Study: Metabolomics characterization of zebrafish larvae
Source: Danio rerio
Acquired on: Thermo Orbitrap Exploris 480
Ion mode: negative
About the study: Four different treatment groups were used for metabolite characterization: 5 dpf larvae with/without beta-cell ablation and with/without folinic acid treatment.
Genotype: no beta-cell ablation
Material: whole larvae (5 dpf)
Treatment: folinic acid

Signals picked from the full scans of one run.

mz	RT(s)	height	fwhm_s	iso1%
283.111	113	4.4e5	6	-
507.315	113	3.9e5	7	45
309.153	113	3.6e5	6	-
441.253	113	2.0e5	6	-
189.041	113	1.9e5	6	-
269.122	113	1.8e5	6	-
283.101	113	1.5e5	7	-
485.280	113	1.4e5	3	-
305.024	113	1.1e5	6	-
172.007	113	8.5e4	4	-
161.894	113	7.4e4	21	-
281.143	113	3.8e5	6	-
292.029	113	3.7e5	6	-
120.032	113	3.5e5	4	-
172.991	113	2.4e5	5	-
269.085	113	1.4e5	4	-
295.138	113	1.3e5	6	-
296.045	113	1.2e5	6	-
183.005	113	8.3e4	6	-
227.997	114	5.0e5	5	-
234.064	114	3.2e5	5	-
355.194	114	2.9e5	6	-
307.159	114	2.4e5	6	-
247.072	114	1.3e5	6	-
102.020	114	1.2e5	63	-
495.315	115	4.5e5	8	30
311.132	115	4.0e5	7	17
255.070	115	2.3e5	4	-
307.040	115	1.6e5	6	-
512.331	115	1.5e5	8	-
462.268	115	1.1e5	4	-
351.185	115	9.3e4	8	-
242.070	115	8.7e4	3	-
203.002	115	7.8e4	5	-
344.179	115	5.9e4	4	-
376.253	115	5.8e5	6	18
236.096	115	4.4e5	5	-
410.239	115	2.5e5	6	41
436.252	115	1.3e5	4	-
841.528	115	1.1e5	4	-
218.062	115	1.0e5	5	-
339.127	115	9.1e4	6	-
394.206	115	8.2e4	3	-
325.112	115	7.2e4	7	-
382.206	116	5.7e5	6	28
88.004	116	4.9e5	38	-
390.269	116	4.4e5	6	24
374.237	116	2.7e5	5	-
180.879	116	2.3e5	8	-
384.221	116	2.3e5	6	24
511.274	116	1.9e5	6	40
499.310	116	1.8e5	5	-
416.284	116	1.8e5	4	-
158.901	116	1.8e5	5	-
394.169	116	1.7e5	6	-
378.174	116	1.7e5	5	-
249.153	116	1.4e5	4	-
266.024	116	1.3e5	6	-
406.206	116	1.2e5	4	-
428.963	116	1.1e5	3	-
277.182	116	1.1e5	6	-
155.906	116	8.7e4	4	-
220.049	116	5.9e4	6	-
352.136	117	6.2e5	4	22
178.880	117	5.3e5	8	-
323.150	117	4.8e5	6	22
213.964	117	3.1e5	6	-
352.158	117	3.0e5	6	23
380.190	117	2.7e5	5	23
241.054	117	2.0e5	4	-
253.112	117	1.8e5	3	-
392.154	117	1.7e5	3	-
321.220	117	1.4e5	5	-
524.305	117	1.1e5	6	-
396.185	117	8.3e4	6	-
432.221	117	6.8e4	5	-
341.270	117	6.2e4	4	-
402.268	117	6.1e4	3	-
251.096	117	5.7e4	3	-
302.034	117	4.1e5	7	-
450.232	117	2.2e5	6	-
390.232	117	1.7e5	13	-
323.187	117	1.5e5	6	-
372.221	117	9.5e4	5	-
368.190	117	7.3e4	4	-
369.174	117	7.2e4	8	-
172.958	117	7.2e4	10	-
866.505	118	3.4e5	8	42
269.131	118	3.2e5	6	15
279.160	118	2.5e5	6	-
452.248	118	1.1e5	6	-
350.175	118	1.0e5	6	-
366.138	118	8.3e4	6	-
237.113	118	6.5e4	8	-
129.056	118	6.3e4	14	-
846.623	118	5.7e4	10	-
227.038	119	1.8e5	7	-
342.138	119	1.2e5	6	-
204.973	119	9.1e4	7	-
242.855	119	8.6e4	3	-
204.904	119	5.5e4	10	-
340.122	120	3.1e5	6	25
146.908	120	1.6e5	15	-
451.235	120	7.6e4	4	-
411.181	120	7.5e4	4	-
213.041	120	6.6e4	3	-
424.216	120	4.5e5	6	24
454.227	120	4.4e5	5	28
326.143	120	4.2e5	5	27
404.248	120	2.1e5	7	-
349.061	120	1.9e5	6	-
513.289	120	1.7e5	10	28
314.143	120	1.5e5	6	-
428.248	120	1.4e5	8	-
426.232	120	1.3e5	8	-
795.544	120	1.1e5	8	-
255.124	120	1.1e5	7	-
434.294	120	1.1e5	6	-
490.296	120	1.1e5	6	-
360.127	120	8.5e4	6	-
458.222	120	8.4e4	5	-
402.232	120	7.2e4	7	-
228.829	120	5.7e4	6	-
316.122	121	5.4e5	6	-
314.107	121	4.1e5	6	15
355.159	121	4.0e5	6	-
249.032	121	3.4e5	5	22
257.176	121	2.7e5	5	-
406.263	121	2.5e5	5	-
362.201	121	2.3e5	11	-
769.529	121	1.7e5	8	55
211.134	121	1.5e5	7	-
378.102	121	1.4e5	5	-
193.090	121	1.0e5	5	-
188.986	121	1.0e5	5	-
420.279	121	1.0e5	6	-
268.040	121	8.2e4	5	-
295.807	121	7.9e4	8	-
148.907	121	7.8e4	13	-
444.313	121	7.0e4	4	-
406.099	121	6.9e4	8	-
392.084	121	6.1e4	4	-
213.023	122	5.4e5	6	-
357.174	122	3.4e5	8	18
392.248	122	2.0e5	7	22
247.810	122	1.5e5	7	-
339.145	122	7.3e4	8	-
466.227	122	6.8e4	10	-
245.804	122	5.9e4	4	-
215.838	122	5.8e4	6	-
300.127	122	6.2e5	6	-
213.012	122	5.7e5	6	25
255.087	122	5.5e5	6	16
376.065	122	3.1e5	6	-
374.201	122	2.3e5	8	23
227.830	122	2.1e5	6	-
398.201	122	2.0e5	6	-
316.159	122	1.5e5	9	-
426.196	122	1.4e5	6	-
277.145	122	1.3e5	7	-
379.155	122	1.2e5	8	-
224.836	122	1.1e5	6	-
297.138	122	8.7e4	8	-
422.200	122	5.6e4	3	-
376.566	123	5.7e5	6	-
288.128	123	3.7e5	8	-
376.216	123	3.3e5	9	-
325.166	123	2.7e5	7	27
230.013	123	1.8e5	6	-
269.049	123	1.2e5	5	-
468.242	123	1.2e5	8	-
295.122	123	1.0e5	6	-
317.126	123	9.8e4	6	-
249.808	123	7.3e4	9	-
443.643	123	6.2e4	7	-
643.089	123	5.8e4	19	-
190.949	123	5.7e4	6	-
375.563	124	1.4e5	5	-
79.956	124	9.4e4	17	-
349.939	124	7.5e4	7	-
498.007	124	7.5e4	3	-
229.145	124	7.3e4	7	-
500.106	124	6.2e4	4	-
378.232	124	4.4e5	8	25
273.186	124	2.8e5	6	20
314.939	124	1.6e5	7	-
312.091	124	1.6e5	6	-
126.031	124	1.5e5	5	-
416.175	124	1.2e5	5	-
216.011	124	5.7e4	6	-
79.030	125	5.6e5	23	-
346.169	125	4.9e5	10	-
302.107	125	4.5e5	6	16
372.185	125	3.6e5	8	23
343.158	125	3.4e5	8	-
362.090	125	3.3e5	6	-
272.096	125	3.3e5	6	-
370.169	125	2.4e5	8	-
361.588	125	1.8e5	6	-
271.101	125	1.1e5	5	-
284.096	125	1.1e5	8	-
283.155	125	8.9e4	8	-
305.125	125	8.3e4	4	-
377.220	125	7.6e4	9	-
181.992	125	7.6e4	4	-
474.217	126	2.8e5	7	-
343.086	126	1.9e5	6	-
442.227	126	1.9e5	9	-
298.112	126	1.0e5	8	-
244.986	126	7.0e4	32	-
91.004	126	6.1e4	18	-
288.055	126	5.8e4	5	-
137.024	127	5.4e5	5	-
195.139	127	2.9e5	7	15
255.033	127	2.9e5	6	-
326.122	127	1.8e5	5	-
241.087	127	8.4e4	8	-
363.207	127	6.4e4	9	-
364.216	127	4.7e5	7	17
233.155	127	4.7e5	6	-
231.549	127	3.5e5	6	28
341.160	127	3.1e5	6	-
251.093	127	1.2e5	9	-
423.220	127	1.1e5	8	-
332.154	127	8.6e4	11	-
171.027	127	6.4e4	13	-
316.739	128	5.4e5	12	-
254.982	128	5.0e5	6	-
529.284	128	4.9e5	8	28
88.004	128	4.6e5	12	-
449.150	128	3.0e5	6	18
318.737	128	2.9e5	11	-
236.078	128	2.3e5	5	-
159.066	128	2.0e5	7	-
527.268	128	1.8e5	7	-
256.029	128	1.7e5	6	-
224.541	128	1.6e5	6	-
362.106	128	1.3e5	4	-
360.185	128	1.2e5	10	-
446.258	128	1.1e5	6	-
94.005	128	1.0e5	10	-
270.081	128	9.5e4	7	-
110.000	128	8.0e4	16	-
475.220	128	7.7e4	8	-
94.013	128	7.4e4	23	-
395.220	128	6.2e4	3	-
188.111	128	5.9e4	5	-
346.133	129	1.9e5	6	-
223.134	129	1.8e5	11	-
275.202	129	1.2e5	6	-
224.804	129	8.2e4	8	-
106.986	129	6.2e4	8	-
149.994	129	5.8e4	45	-
197.155	129	5.5e4	3	-
275.165	129	5.9e5	5	24
277.217	129	4.0e5	6	25
239.108	129	1.5e5	7	-
347.173	129	1.1e5	8	-
263.165	129	1.1e5	14	-
115.076	129	1.0e5	6	-
194.906	129	7.7e4	4	-
271.192	129	7.4e4	10	-
226.801	129	7.1e4	6	-
342.164	129	6.2e4	5	-
473.311	129	5.7e4	4	-
303.233	130	5.2e5	8	18
296.096	130	2.4e5	5	-
223.570	130	1.7e5	6	-
135.895	130	1.5e5	17	-
315.233	130	1.4e5	6	-
322.239	130	1.2e5	8	-
345.022	130	1.0e5	4	-
100.934	130	9.8e4	14	-
243.197	130	9.3e4	9	-
160.935	130	9.1e4	17	-
144.923	130	9.1e4	14	-
438.196	130	7.6e4	9	-
228.993	130	7.5e4	6	-
258.153	130	7.3e4	6	-
229.181	130	6.5e4	13	-
325.275	130	6.1e4	4	-
341.270	130	6.0e4	10	-
591.390	131	4.6e5	5	29
357.149	131	4.1e5	4	14
213.186	131	3.9e5	5	-
305.249	131	3.3e5	10	33
207.103	131	2.9e5	5	-
271.933	131	2.9e5	4	-
265.181	131	2.7e5	7	-
283.228	131	2.6e5	6	-
267.233	131	2.6e5	7	-
295.134	131	2.5e5	4	-
246.081	131	2.1e5	12	-
311.259	131	2.1e5	6	-
329.143	131	2.0e5	6	-
525.253	131	2.0e5	4	-
293.212	131	1.9e5	7	-
271.155	131	1.8e5	6	-
294.081	131	1.7e5	6	-
459.296	131	1.6e5	6	-
325.239	131	1.6e5	4	-
79.958	131	1.6e5	6	-
368.131	131	1.5e5	6	-
247.170	131	1.3e5	12	-
355.264	131	1.2e5	9	-
201.113	131	1.2e5	7	-
348.149	131	1.1e5	8	-
260.096	131	1.1e5	12	-
225.186	131	1.1e5	8	-
358.169	131	1.0e5	5	-
778.421	131	9.9e4	3	-
239.202	131	9.5e4	5	-
163.113	131	9.1e4	6	-
216.854	131	8.5e4	13	-
767.486	131	8.3e4	8	-
361.163	131	7.6e4	4	-
778.514	131	7.4e4	6	-
240.871	131	7.4e4	7	-
112.988	131	7.3e4	31	-
362.164	131	7.2e4	10	-
339.290	131	7.0e4	7	-
185.022	131	6.8e4	17	-
239.995	131	6.5e4	4	-
336.185	131	5.7e5	12	21
322.169	131	5.5e5	10	14
136.892	131	4.2e5	17	-
270.207	131	3.2e5	7	-
389.091	131	1.7e5	4	-
193.123	131	1.4e5	4	-
193.160	131	1.3e5	6	-
134.047	131	1.2e5	38	-
124.991	131	6.6e4	4	-
132.900	131	6.5e4	21	-
545.315	131	5.7e4	4	-
251.165	132	1.0e5	14	-
331.150	132	9.1e4	3	-
393.101	132	6.4e4	5	-
414.195	132	5.8e4	6	-
299.259	133	4.1e5	5	22
220.147	133	3.5e5	5	-
351.220	133	2.5e5	10	-
587.359	133	2.3e5	3	-
445.281	133	2.2e5	7	-
180.034	133	1.6e5	6	-
309.207	133	1.3e5	6	-
365.270	133	1.3e5	5	-
242.221	133	1.0e5	8	-
153.975	133	9.9e4	5	-
235.170	133	9.9e4	11	-
226.989	133	9.1e4	5	-
383.280	133	8.6e4	4	-
793.502	133	8.3e4	10	79
153.981	133	7.1e4	4	-
300.012	133	6.7e4	3	-
323.222	133	6.7e4	9	-
605.438	133	6.3e4	6	-
227.997	134	6.1e5	5	-
375.052	134	5.8e5	5	20
189.052	134	5.4e5	7	-
334.170	134	5.3e5	5	21
260.060	134	4.6e5	5	-
313.181	134	4.5e5	5	21
577.375	134	3.7e5	5	39
431.265	134	3.0e5	7	31
244.138	134	2.7e5	5	-
281.176	134	2.4e5	7	-
257.239	134	1.9e5	9	-
388.156	134	1.9e5	7	40
267.160	134	1.9e5	11	-
264.091	134	1.9e5	6	-
185.155	134	1.8e5	7	-
267.197	134	1.5e5	8	-
297.207	134	1.4e5	8	-
307.954	134	1.4e5	6	-
154.471	134	1.2e5	7	-
253.181	134	1.1e5	7	-
246.008	134	1.1e5	3	-
299.242	134	1.1e5	12	-
370.133	134	1.0e5	5	-
281.212	134	9.6e4	7	-
519.203	134	9.3e4	3	-
403.066	134	9.0e4	6	-
215.129	134	8.7e4	7	-
281.240	134	7.8e4	7	-
353.161	134	7.2e4	4	-
286.112	134	6.3e4	5	-
143.071	134	6.3e4	6	-
545.279	134	3.3e5	6	32
350.161	134	1.7e5	6	-
389.068	134	1.3e5	5	-
215.165	134	1.3e5	5	-
485.069	134	8.4e4	9	-
416.139	134	6.6e4	5	-
267.091	135	3.3e5	5	-
225.150	135	3.3e5	9	19
164.074	135	3.1e5	8	-
207.139	135	2.5e5	8	-
256.065	135	2.1e5	6	-
321.063	135	1.4e5	6	-
630.485	135	1.2e5	5	-
